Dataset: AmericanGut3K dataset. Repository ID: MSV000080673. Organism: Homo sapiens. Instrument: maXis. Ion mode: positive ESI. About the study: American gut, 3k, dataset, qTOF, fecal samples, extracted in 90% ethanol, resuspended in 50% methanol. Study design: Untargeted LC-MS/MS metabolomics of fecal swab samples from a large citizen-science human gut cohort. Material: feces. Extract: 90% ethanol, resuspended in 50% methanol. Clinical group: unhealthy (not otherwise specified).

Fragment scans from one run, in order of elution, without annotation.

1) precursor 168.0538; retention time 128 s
|Peak m/z|height|
|---|---|
|168.0542|100|
|126.0440|16|
|139.0503|12|
|135.0494|6|
|163.0253|6|
|155.0472|5|
|148.0565|5|
|113.0352|4|
|84.9574|4|
|142.0403|3|

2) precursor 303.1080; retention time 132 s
|Peak m/z|height|
|---|---|
|303.1053|100|
|284.1744|92|
|180.1193|80|
|301.1212|73|
|301.1615|63|
|247.2247|61|
|231.0658|59|
|274.1422|59|
|130.0912|57|
|180.9899|55|

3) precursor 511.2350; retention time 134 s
|Peak m/z|height|
|---|---|
|509.1678|100|
|511.2387|87|
|465.0480|12|
|263.1460|11|
|463.0886|9|
|213.1294|9|
|142.0227|8|
|237.0969|8|
|258.1234|8|
|509.2444|8|

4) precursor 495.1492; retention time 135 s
|Peak m/z|height|
|---|---|
|495.1457|100|
|375.1931|16|
|281.0280|10|
|142.9372|9|
|223.1277|8|
|493.1639|8|
|235.0720|7|
|168.0008|6|
|408.1170|6|
|179.1099|6|

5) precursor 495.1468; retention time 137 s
|Peak m/z|height|
|---|---|
|495.1479|100|
|375.1989|11|
|240.0891|7|
|183.0757|5|
|287.1427|4|
|217.1454|4|
|438.1790|4|
|338.0299|4|
|493.1758|4|
|323.2668|3|

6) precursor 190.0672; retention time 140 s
|Peak m/z|height|
|---|---|
|190.0674|100|
|161.0647|27|
|139.0525|11|
|126.0435|6|
|148.0554|5|
|168.0535|4|
|135.0470|3|
|152.0602|3|
|163.0278|3|
|103.0372|1|

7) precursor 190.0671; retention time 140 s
|Peak m/z|height|
|---|---|
|190.0674|100|
|161.0638|32|
|139.0518|13|
|168.0539|7|
|126.0423|5|
|152.0562|3|
|163.0301|2|
|177.0392|2|
|148.0574|2|
|117.0385|2|

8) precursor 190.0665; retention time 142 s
|Peak m/z|height|
|---|---|
|190.0673|100|
|161.0642|27|
|126.0439|11|
|167.9767|8|
|148.0603|5|
|148.9524|5|
|133.0138|5|
|139.0561|4|
|155.0452|4|
|129.0661|4|

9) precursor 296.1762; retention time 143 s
|Peak m/z|height|
|---|---|
|180.1026|100|
|279.1464|16|
|133.0849|14|
|265.0799|9|
|103.9499|8|
|176.1039|8|
|150.1017|7|
|214.0471|7|
|260.9310|7|
|164.0741|7|

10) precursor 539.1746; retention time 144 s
|Peak m/z|height|
|---|---|
|539.1746|100|
|419.2253|6|
|377.1548|4|
|197.1235|4|
|232.1332|3|
|146.0773|3|
|442.2038|3|
|325.0762|3|
|454.7825|3|
|434.0580|3|

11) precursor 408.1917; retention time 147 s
|Peak m/z|height|
|---|---|
|408.1916|100|
|349.1825|52|
|350.1872|8|

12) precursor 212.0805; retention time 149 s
|Peak m/z|height|
|---|---|
|212.0798|100|
|161.0639|22|
|183.0769|17|
|139.0511|11|
|174.0687|5|
|148.0576|4|
|190.0655|4|
|152.0579|4|
|155.0486|2|
|207.0545|2|

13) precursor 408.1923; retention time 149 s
|Peak m/z|height|
|---|---|
|408.1920|100|
|349.1828|60|
|350.1859|8|

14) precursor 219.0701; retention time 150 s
|Peak m/z|height|
|---|---|
|219.0706|100|
|168.0552|37|
|190.0690|34|
|155.0473|14|
|139.0510|12|
|146.0407|12|
|161.0624|8|
|126.0420|7|
|181.0600|6|
|207.0572|5|

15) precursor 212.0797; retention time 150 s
|Peak m/z|height|
|---|---|
|212.0797|100|
|183.0774|20|
|161.0618|11|
|139.0499|8|
|163.0282|6|
|174.0716|5|
|148.0578|4|
|133.0996|4|
|189.0787|3|
|207.0534|3|

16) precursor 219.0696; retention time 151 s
|Peak m/z|height|
|---|---|
|219.0706|100|
|190.0674|55|
|139.0503|21|
|168.0500|18|
|126.0445|13|
|148.0553|12|
|161.0636|11|
|159.0454|9|
|146.0388|7|
|169.0558|7|

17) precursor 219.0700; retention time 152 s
|Peak m/z|height|
|---|---|
|219.0693|100|
|190.0656|42|
|168.0595|28|
|146.0434|25|
|126.0439|17|
|108.9827|15|
|155.0513|11|
|207.0522|11|
|163.0355|10|
|190.1159|10|

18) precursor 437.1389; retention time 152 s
|Peak m/z|height|
|---|---|
|437.1357|100|
|435.2199|37|
|379.1296|11|
|349.1824|11|
|420.1318|6|
|299.1001|6|
|166.0320|6|
|282.1199|6|
|322.1260|6|
|116.0748|6|

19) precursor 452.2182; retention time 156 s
|Peak m/z|height|
|---|---|
|452.2181|100|
|393.2093|55|
|394.2126|10|

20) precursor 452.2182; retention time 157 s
|Peak m/z|height|
|---|---|
|452.2186|100|
|393.2089|60|
|394.2136|9|

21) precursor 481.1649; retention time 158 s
|Peak m/z|height|
|---|---|
|481.1638|100|
|479.2431|26|
|423.1615|11|
|251.0795|7|
|277.0977|6|
|479.1644|5|
|289.1134|4|
|288.1233|4|
|423.2236|4|
|423.0503|3|

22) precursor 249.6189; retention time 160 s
|Peak m/z|height|
|---|---|
|227.1043|100|
|183.0770|43|
|205.0899|43|
|207.0523|39|
|161.0644|37|
|233.0706|28|
|189.0429|20|
|163.0263|16|
|139.0499|14|
|181.0367|10|

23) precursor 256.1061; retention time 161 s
|Peak m/z|height|
|---|---|
|256.1067|100|
|161.0653|24|
|163.0276|13|
|205.0901|13|
|251.0801|9|
|181.0594|8|
|139.0507|8|
|227.1059|8|
|160.0482|8|
|146.0413|7|

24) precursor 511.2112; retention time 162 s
|Peak m/z|height|
|---|---|
|509.2205|100|
|511.2118|79|
|451.2170|16|
|393.2077|5|
|207.0540|3|
|452.2130|3|
|277.0943|2|

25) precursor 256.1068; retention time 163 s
|Peak m/z|height|
|---|---|
|256.1068|100|
|205.0926|18|
|161.0642|12|
|183.0775|11|
|227.1028|10|
|234.0963|8|
|148.0570|7|
|146.0401|7|
|139.0503|6|
|174.0683|5|

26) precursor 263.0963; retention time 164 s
|Peak m/z|height|
|---|---|
|263.0977|100|
|234.0988|22|
|225.0874|19|
|168.0522|16|
|190.0635|15|
|159.0485|14|
|183.0755|11|
|146.0424|11|
|212.0797|10|
|139.0535|9|

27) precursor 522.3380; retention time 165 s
|Peak m/z|height|
|---|---|
|503.3055|100|
|520.3325|89|
|133.0853|42|
|89.0592|39|
|504.3096|21|
|177.1116|20|
|221.1380|7|
|522.3355|5|
|505.3112|4|
|265.1637|4|

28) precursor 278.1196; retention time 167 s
|Peak m/z|height|
|---|---|
|278.1199|100|
|205.0888|22|
|207.0547|19|
|183.0763|18|
|196.0837|18|
|168.0531|15|
|161.0653|12|
|146.0398|12|
|181.0616|12|
|163.0253|12|

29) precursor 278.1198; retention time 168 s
|Peak m/z|height|
|---|---|
|278.1194|100|
|227.1057|22|
|205.0901|19|
|168.0545|14|
|249.1167|13|
|183.0760|13|
|159.0480|11|
|161.0624|9|
|152.0636|9|
|146.0412|8|

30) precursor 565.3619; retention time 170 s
|Peak m/z|height|
|---|---|
|547.3328|100|
|133.0854|52|
|89.0591|50|
|565.3618|42|
|548.3355|30|
|177.1107|19|
|221.1377|7|
|549.3393|6|
|87.0438|4|
|134.0893|4|

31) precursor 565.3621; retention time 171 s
|Peak m/z|height|
|---|---|
|547.3324|100|
|133.0852|50|
|89.0592|48|
|565.3621|38|
|548.3359|25|
|177.1113|21|
|221.1370|7|
|549.3376|6|
|87.0437|4|
|309.1885|4|

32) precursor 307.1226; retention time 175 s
|Peak m/z|height|
|---|---|
|307.1226|100|
|89.0595|61|
|166.0899|59|
|144.0767|45|
|181.0614|36|
|177.1111|35|
|203.0739|33|
|133.0832|32|
|159.0484|26|
|283.1802|21|

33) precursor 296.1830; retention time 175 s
|Peak m/z|height|
|---|---|
|89.0584|100|
|133.0850|89|
|102.0669|29|
|124.0791|27|
|177.1126|22|
|80.0548|18|
|155.0993|15|
|164.1017|9|
|221.1375|8|
|90.0624|8|

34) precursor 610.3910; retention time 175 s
|Peak m/z|height|
|---|---|
|608.3846|100|
|591.3584|45|
|133.0851|25|
|89.0591|25|
|592.3609|12|
|177.1114|11|
|610.3905|7|
|221.1373|3|
|593.3633|3|
|87.0438|2|

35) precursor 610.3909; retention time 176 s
|Peak m/z|height|
|---|---|
|608.3857|100|
|591.3591|47|
|89.0592|26|
|133.0852|25|
|592.3618|13|
|177.1112|10|
|610.3898|6|
|221.1370|4|
|593.3690|3|
|87.0439|2|

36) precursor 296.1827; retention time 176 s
|Peak m/z|height|
|---|---|
|89.0587|100|
|133.0851|100|
|177.1118|41|
|155.0988|36|
|80.0550|26|
|124.0804|23|
|102.0665|19|
|199.1238|13|
|146.0914|12|
|164.1077|9|

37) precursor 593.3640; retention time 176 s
|Peak m/z|height|
|---|---|
|591.3591|100|
|133.0851|70|
|89.0592|54|
|177.1117|44|
|221.1376|16|
|265.1636|9|
|131.0711|6|
|309.1911|6|
|593.3660|5|
|547.3329|5|

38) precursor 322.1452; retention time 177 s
|Peak m/z|height|
|---|---|
|322.1457|100|
|168.0530|16|
|159.0482|8|
|271.1331|7|
|247.0997|7|
|203.0729|7|
|103.0390|6|
|251.0804|6|
|181.0609|6|
|227.1055|6|

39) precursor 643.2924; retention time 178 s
|Peak m/z|height|
|---|---|
|641.2994|100|
|643.2941|28|
|583.2938|21|
|525.2879|5|
|584.3010|4|

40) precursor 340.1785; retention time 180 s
|Peak m/z|height|
|---|---|
|340.1784|100|
|89.0598|4|
|133.0869|3|
|338.1685|3|
|337.6807|1|
|166.0885|1|
|338.6706|1|
|242.0961|1|
|144.0734|1|
|207.0539|1|

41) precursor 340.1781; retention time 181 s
|Peak m/z|height|
|---|---|
|340.1786|100|
|338.1714|6|
|337.6647|2|
|89.0591|2|
|166.0892|2|
|329.6851|2|
|124.0852|2|
|338.6711|1|
|144.0849|1|
|296.1086|1|

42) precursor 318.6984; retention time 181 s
|Peak m/z|height|
|---|---|
|89.0588|100|
|133.0849|81|
|177.1109|39|
|102.0671|23|
|124.0802|21|
|155.0982|18|
|80.0540|15|
|221.1368|9|
|146.0921|8|
|199.1215|8|

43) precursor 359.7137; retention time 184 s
|Peak m/z|height|
|---|---|
|89.0591|100|
|133.0853|77|
|166.0889|71|
|144.0763|47|
|210.1173|45|
|351.2002|39|
|188.1039|38|
|177.1121|31|
|337.1736|21|
|251.0789|19|

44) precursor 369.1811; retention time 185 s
|Peak m/z|height|
|---|---|
|369.1823|100|
|144.0741|4|
|133.0854|4|
|89.0598|3|
|367.1733|3|
|188.1042|3|
|103.0374|2|
|151.0633|2|
|173.0728|2|
|184.0794|2|

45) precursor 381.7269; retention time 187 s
|Peak m/z|height|
|---|---|
|133.0850|100|
|89.0589|97|
|166.0908|51|
|144.0771|50|
|188.1033|41|
|373.2148|38|
|177.1118|38|
|210.1167|34|
|232.1293|23|
|373.7160|15|

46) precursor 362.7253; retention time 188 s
|Peak m/z|height|
|---|---|
|89.0594|100|
|133.0850|88|
|177.1116|52|
|155.0983|28|
|124.0806|27|
|102.0672|21|
|146.0944|20|
|80.0538|12|
|221.1375|11|
|199.1252|9|

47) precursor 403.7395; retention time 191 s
|Peak m/z|height|
|---|---|
|89.0590|100|
|133.0852|85|
|177.1118|49|
|188.1027|44|
|166.0903|38|
|395.2252|37|
|210.1161|28|
|144.0768|27|
|232.1299|23|
|384.7346|22|

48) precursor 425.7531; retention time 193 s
|Peak m/z|height|
|---|---|
|89.0589|100|
|133.0848|77|
|188.1032|53|
|417.2408|53|
|166.0894|47|
|210.1162|42|
|177.1096|30|
|254.1417|27|
|232.1267|27|
|406.2484|20|

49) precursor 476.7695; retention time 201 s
|Peak m/z|height|
|---|---|
|89.0580|100|
|133.0837|66|
|103.0361|57|
|177.1116|54|
|188.1012|44|
|459.2385|42|
|232.1252|38|
|175.0945|29|
|254.1419|29|
|469.2604|29|

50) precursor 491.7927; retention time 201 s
|Peak m/z|height|
|---|---|
|133.0851|100|
|89.0590|74|
|483.2870|56|
|177.1118|49|
|166.0898|49|
|483.7840|28|
|188.1010|21|
|232.1278|19|
|210.1177|18|
|472.2905|16|

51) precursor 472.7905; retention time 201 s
|Peak m/z|height|
|---|---|
|133.0851|100|
|89.0591|85|
|177.1105|60|
|155.0997|29|
|221.1380|25|
|199.1236|22|
|124.0797|21|
|102.0678|15|
|243.1503|11|
|134.0856|9|

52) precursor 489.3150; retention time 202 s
|Peak m/z|height|
|---|---|
|133.0849|100|
|89.0591|76|
|487.2639|55|
|483.2814|48|
|177.1105|46|
|188.1025|45|
|166.0901|35|
|487.7688|32|
|480.8021|26|
|254.1444|25|

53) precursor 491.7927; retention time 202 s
|Peak m/z|height|
|---|---|
|133.0849|100|
|89.0587|64|
|483.2789|57|
|177.1108|47|
|491.7855|34|
|483.7823|32|
|188.1054|32|
|144.0746|27|
|254.1427|27|
|232.1262|23|

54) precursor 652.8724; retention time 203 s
|Peak m/z|height|
|---|---|
|89.0602|100|
|133.0845|82|
|644.3622|62|
|644.8616|53|
|177.1094|31|
|652.8707|31|
|641.8885|21|
|633.3639|19|
|650.3586|18|
|645.3696|17|

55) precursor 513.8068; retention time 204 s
|Peak m/z|height|
|---|---|
|505.2968|100|
|133.0845|88|
|89.0594|77|
|513.8011|47|
|505.7968|44|
|177.1112|42|
|188.1015|34|
|210.1177|33|
|232.1274|28|
|494.3001|28|

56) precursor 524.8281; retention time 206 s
|Peak m/z|height|
|---|---|
|133.0849|100|
|523.2723|96|
|89.0596|56|
|221.1356|33|
|177.1113|31|
|188.1011|23|
|166.0876|16|
|199.1235|12|
|243.1490|12|
|516.8176|11|

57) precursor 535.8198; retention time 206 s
|Peak m/z|height|
|---|---|
|133.0856|100|
|527.3077|83|
|177.1117|59|
|535.8137|48|
|527.8009|42|
|89.0577|41|
|221.1400|38|
|232.1282|28|
|533.8314|24|
|144.0740|21|

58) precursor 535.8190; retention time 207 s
|Peak m/z|height|
|---|---|
|527.3062|100|
|133.0848|100|
|89.0591|66|
|535.8209|64|
|177.1108|63|
|527.8044|57|
|232.1301|36|
|525.3293|28|
|221.1372|23|
|144.0785|20|

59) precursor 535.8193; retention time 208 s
|Peak m/z|height|
|---|---|
|89.0593|100|
|133.0844|90|
|177.1136|58|
|527.3062|46|
|166.0894|40|
|535.8195|35|
|232.1286|33|
|221.1430|32|
|527.7995|26|
|124.0792|25|

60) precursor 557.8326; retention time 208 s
|Peak m/z|height|
|---|---|
|557.8336|100|
|549.3183|81|
|133.0850|70|
|89.0594|62|
|177.1095|47|
|546.8445|37|
|549.8225|30|
|221.1385|27|
|547.3466|26|
|166.0895|23|
